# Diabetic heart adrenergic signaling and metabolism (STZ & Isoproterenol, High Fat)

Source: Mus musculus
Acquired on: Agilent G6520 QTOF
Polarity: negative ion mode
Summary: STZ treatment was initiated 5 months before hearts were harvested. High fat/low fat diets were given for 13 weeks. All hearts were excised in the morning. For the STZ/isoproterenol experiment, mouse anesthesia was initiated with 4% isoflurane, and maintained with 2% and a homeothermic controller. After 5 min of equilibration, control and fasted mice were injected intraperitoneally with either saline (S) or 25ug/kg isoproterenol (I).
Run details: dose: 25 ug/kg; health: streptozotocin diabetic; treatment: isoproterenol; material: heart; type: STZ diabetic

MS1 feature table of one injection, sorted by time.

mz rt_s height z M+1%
442.119 184 1.3e3 - -
411.227 184 1.2e3 - -
431.094 184 1.0e3 - -
552.197 184 9.5e2 - -
397.209 185 3.6e3 1 25
933.562 185 2.0e3 1 49
285.090 185 1.7e3 - -
485.263 185 1.2e3 - -
983.568 185 1.1e3 1 72
475.252 185 9.5e2 - -
131.063 185 9.1e2 - -
146.019 185 8.7e2 - -
213.113 186 4.3e3 - -
441.233 186 1.8e3 - -
318.966 186 1.8e3 - -
272.155 186 1.7e3 - -
596.200 186 1.1e3 - -
361.184 186 8.9e2 - -
735.492 186 8.7e2 - -
60.989 187 1.4e3 - -
442.236 187 8.9e2 - -
168.056 188 3.4e3 - -
289.127 188 2.8e3 - -
839.487 188 2.0e3 - -
777.522 188 9.9e2 - -
562.280 188 8.9e2 - -
349.190 189 4.1e3 1 25
426.951 189 1.2e3 - -
492.321 190 2.0e3 - -
863.524 190 1.7e3 - -
1186.114 190 1.1e3 - -
120.029 190 1.1e3 - -
263.103 191 3.2e3 1 15
914.521 191 1.5e3 1 58
233.065 191 1.3e3 - -
848.553 191 1.2e3 - -
289.047 191 1.0e3 - -
218.025 191 9.1e2 - -
269.041 192 2.2e3 - -
816.483 192 2.0e3 - -
308.139 192 1.1e3 - -
271.037 192 1.1e3 - -
483.296 192 9.4e2 - -
764.494 192 8.4e2 - -
268.970 193 3.7e3 - -
839.515 193 2.6e3 - -
385.123 193 1.1e3 - -
383.125 194 2.5e3 - -
912.527 194 2.3e3 - -
288.150 194 1.2e3 - -
494.308 194 1.2e3 - -
812.484 194 1.1e3 1 53
251.119 195 3.9e3 - -
337.080 195 1.5e3 - -
806.475 195 1.1e3 - -
850.515 195 9.6e2 1 58
836.500 195 9.5e2 1 57
121.026 195 8.7e2 - -
307.144 196 2.7e3 - -
492.325 196 2.0e3 - -
493.324 196 1.4e3 - -
554.300 196 1.3e3 - -
293.160 196 1.1e3 - -
246.141 196 1.1e3 - -
208.060 196 9.8e2 - -
838.515 197 4.8e3 - -
841.479 197 4.2e3 1 54
862.522 197 2.7e3 - -
558.308 197 1.1e3 - -
141.008 197 1.0e3 - -
446.212 197 8.7e2 - -
588.408 198 1.2e3 - -
446.318 199 2.5e3 - -
184.007 199 2.0e3 - -
418.280 199 1.7e3 - -
312.313 199 9.5e2 - -
786.486 199 9.2e2 1 57
369.106 200 3.5e3 1 19
434.219 200 3.2e3 1 33
846.587 200 1.8e3 - -
289.051 200 9.7e2 - -
800.520 201 1.0e3 - -
237.104 202 2.8e3 - -
151.052 202 2.2e3 - -
824.508 202 1.2e3 - -
303.208 202 9.1e2 - -
400.239 202 8.9e2 - -
135.041 203 1.2e3 - -
937.974 203 9.0e2 - -
110.028 204 1.3e3 - -
410.214 204 1.1e3 - -
460.323 204 8.6e2 - -
399.236 205 2.5e3 - -
275.154 205 1.9e3 - -
777.514 205 1.3e3 - -
461.339 205 1.0e3 - -
205.041 206 9.2e2 - -
844.506 206 9.0e2 - -
161.033 206 8.7e2 - -
445.349 207 3.6e3 - -
